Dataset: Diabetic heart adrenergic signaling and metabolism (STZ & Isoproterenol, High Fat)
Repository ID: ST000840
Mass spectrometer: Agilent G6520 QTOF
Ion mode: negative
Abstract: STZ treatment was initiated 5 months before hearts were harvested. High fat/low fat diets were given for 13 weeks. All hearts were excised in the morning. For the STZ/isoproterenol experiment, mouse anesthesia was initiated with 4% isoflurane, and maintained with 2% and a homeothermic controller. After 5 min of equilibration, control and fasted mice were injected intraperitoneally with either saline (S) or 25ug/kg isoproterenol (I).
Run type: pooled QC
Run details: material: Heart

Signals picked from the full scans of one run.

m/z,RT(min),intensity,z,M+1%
794.540,0.21,1.3e3,-,-
443.114,0.22,1.3e3,-,-
285.085,0.24,9.9e2,-,-
631.518,0.32,9.4e2,-,-
247.035,0.36,1.0e3,-,-
938.964,0.41,8.3e2,-,-
289.045,0.49,9.4e2,-,-
247.033,0.51,1.2e3,-,-
624.535,0.51,1.2e3,-,-
465.110,0.52,1.1e3,-,-
391.272,0.62,8.9e2,-,-
762.499,0.66,8.9e2,-,-
247.032,0.67,1.3e3,-,-
749.507,0.67,8.5e2,-,-
679.478,0.74,9.0e2,-,-
794.551,0.77,1.0e3,-,-
817.610,0.79,1.1e3,-,-
795.561,0.85,8.2e2,-,-
289.043,0.87,9.2e2,-,-
817.607,0.89,1.2e3,-,-
310.210,0.92,9.5e2,-,-
672.516,0.95,1.3e3,-,-
271.087,0.95,9.5e2,-,-
631.510,0.97,9.1e2,-,-
465.107,1.00,1.0e3,-,-
284.252,1.00,8.4e2,-,-
232.988,1.00,8.2e2,-,-
233.032,1.02,8.4e2,-,-
592.340,1.04,1.0e3,-,-
271.088,1.05,9.8e2,-,-
637.184,1.07,1.0e3,-,-
683.559,1.10,1.0e3,-,-
681.546,1.12,1.2e3,-,-
874.504,1.15,9.0e2,1,66
592.346,1.15,8.9e2,-,-
248.960,1.17,1.2e3,-,-
991.918,1.17,9.0e2,-,-
198.944,1.19,1.0e3,-,-
325.019,1.20,8.3e2,-,-
325.014,1.22,8.3e2,-,-
443.112,1.25,1.9e3,-,-
700.501,1.25,1.3e3,-,-
820.581,1.27,9.9e2,-,-
724.510,1.27,9.1e2,-,-
672.508,1.29,1.4e3,1,62
636.183,1.30,9.8e2,-,-
746.491,1.30,8.6e2,-,-
591.530,1.30,8.2e2,-,-
775.517,1.34,9.1e2,-,-
289.044,1.35,9.4e2,-,-
703.467,1.39,1.6e3,-,-
232.990,1.39,9.0e2,-,-
672.519,1.40,1.4e3,-,-
746.484,1.40,1.1e3,-,-
391.269,1.40,1.0e3,-,-
653.471,1.45,1.1e3,-,-
233.029,1.47,8.9e2,-,-
794.549,1.48,1.4e3,-,-
678.570,1.48,1.1e3,-,-
285.085,1.52,1.4e3,-,-
271.086,1.52,1.1e3,-,-
591.531,1.53,1.3e3,-,-
701.469,1.55,3.9e3,1,48
766.510,1.55,2.7e3,1,51
774.513,1.55,2.2e3,-,-
406.140,1.55,2.1e3,-,-
672.509,1.55,1.4e3,-,-
704.465,1.55,9.3e2,-,-
650.547,1.55,9.1e2,-,-
679.472,1.57,1.4e3,-,-
592.540,1.57,1.1e3,-,-
726.513,1.57,1.0e3,-,-
310.211,1.57,1.0e3,-,-
683.557,1.57,1.0e3,-,-
644.566,1.57,8.4e2,1,61
590.527,1.58,2.9e3,1,59
618.557,1.58,2.1e3,1,52
328.221,1.58,1.2e3,-,-
851.469,1.58,1.2e3,-,-
391.273,1.58,9.6e2,-,-
671.244,1.60,2.0e3,1,44
445.171,1.62,2.1e3,-,-
874.492,1.63,1.1e3,1,77
122.959,1.65,4.5e3,-,-
421.129,1.65,1.5e3,-,-
519.092,1.65,1.0e3,1,35
232.989,1.65,1.0e3,-,-
246.887,1.65,9.3e2,-,-
199.794,1.65,9.0e2,-,-
339.019,1.67,1.8e3,-,-
204.901,1.67,1.0e3,-,-
872.521,1.67,8.5e2,-,-
345.073,1.68,4.3e3,1,19
275.092,1.68,1.2e3,-,-
433.277,1.68,1.1e3,-,-
470.235,1.68,9.8e2,-,-
341.017,1.68,8.8e2,-,-
247.029,1.70,4.1e3,1,15
388.114,1.70,1.7e3,-,-
327.006,1.70,1.4e3,-,-
331.088,1.70,1.2e3,-,-
329.078,1.70,1.2e3,-,-
174.048,1.70,1.1e3,-,-
233.032,1.70,1.1e3,-,-
138.932,1.70,1.1e3,-,-
136.926,1.70,8.8e2,-,-
325.009,1.72,3.0e3,-,-
274.039,1.72,2.9e3,-,-
208.923,1.72,1.6e3,-,-
286.896,1.72,1.5e3,-,-
276.037,1.72,1.3e3,-,-
389.101,1.72,1.1e3,-,-
253.006,1.72,9.8e2,-,-
162.829,1.72,8.6e2,-,-
232.912,1.73,3.3e3,-,-
188.928,1.73,2.1e3,-,-
501.239,1.73,8.7e2,-,-
317.083,1.73,8.7e2,-,-
160.833,1.75,1.1e3,-,-
141.008,1.77,3.0e3,-,-
164.968,1.77,8.8e2,-,-
355.096,1.78,2.2e3,-,-
197.796,1.78,1.8e3,-,-
195.799,1.78,1.7e3,-,-
116.957,1.78,1.6e3,-,-
872.516,1.80,1.2e3,1,61
467.192,1.82,1.6e3,-,-
289.124,1.82,1.5e3,-,-
441.247,1.82,1.2e3,-,-
484.231,1.83,1.2e3,-,-
515.223,1.85,1.2e3,-,-
545.260,1.85,9.1e2,-,-
675.451,1.87,3.7e3,1,45
493.203,1.87,1.8e3,-,-
277.048,1.87,1.7e3,-,-
491.211,1.87,1.7e3,-,-
469.210,1.87,1.3e3,-,-
593.309,1.87,1.3e3,-,-
603.478,1.87,1.1e3,-,-
417.060,1.87,9.2e2,-,-
600.488,1.88,4.4e3,1,44
431.198,1.88,2.4e3,-,-
434.228,1.88,1.7e3,-,-
601.301,1.88,1.4e3,-,-
519.242,1.88,1.4e3,-,-
607.324,1.88,9.6e2,-,-
516.262,1.88,9.5e2,-,-
497.212,1.88,8.3e2,-,-
297.230,1.90,2.6e3,-,-
494.302,1.90,2.6e3,-,-
549.284,1.90,2.5e3,-,-
508.234,1.90,2.2e3,-,-
521.254,1.90,2.2e3,-,-
517.205,1.90,2.0e3,-,-
152.987,1.90,2.0e3,-,-
547.277,1.90,1.9e3,-,-
533.274,1.90,1.5e3,-,-
455.203,1.90,1.5e3,-,-
468.225,1.90,1.4e3,-,-
568.315,1.90,1.3e3,-,-
699.286,1.90,1.2e3,-,-
591.302,1.90,1.2e3,-,-
593.317,1.90,1.2e3,-,-
573.291,1.90,1.1e3,-,-
314.085,1.90,1.0e3,-,-
497.226,1.90,9.8e2,-,-
502.265,1.90,8.8e2,-,-
448.235,1.90,8.3e2,-,-
507.233,1.92,2.5e3,-,-
440.241,1.92,1.8e3,-,-
460.242,1.92,1.5e3,-,-
518.283,1.92,1.5e3,-,-
511.198,1.92,1.5e3,-,-
603.936,1.92,1.4e3,-,-
367.224,1.92,1.3e3,-,-
479.285,1.92,1.3e3,-,-
443.118,1.92,1.2e3,-,-
976.531,1.92,1.1e3,-,-
442.119,1.92,1.0e3,-,-
693.946,1.92,1.0e3,-,-
623.300,1.92,8.7e2,-,-
180.009,1.92,8.4e2,-,-
527.257,1.92,8.2e2,-,-
457.218,1.93,4.5e3,1,32
629.507,1.93,4.0e3,-,-
449.159,1.93,3.0e3,-,-
581.935,1.93,2.7e3,-,-
508.239,1.93,2.3e3,-,-
677.466,1.93,2.2e3,-,-
506.301,1.93,1.8e3,-,-
505.269,1.93,1.7e3,-,-
251.187,1.93,1.4e3,-,-
146.073,1.93,1.2e3,-,-
621.293,1.93,1.2e3,-,-
746.488,1.93,9.8e2,-,-
513.207,1.95,3.9e3,-,-
528.285,1.95,3.2e3,-,-
483.231,1.95,2.9e3,1,43
459.239,1.95,2.8e3,-,-
606.302,1.95,2.6e3,-,-
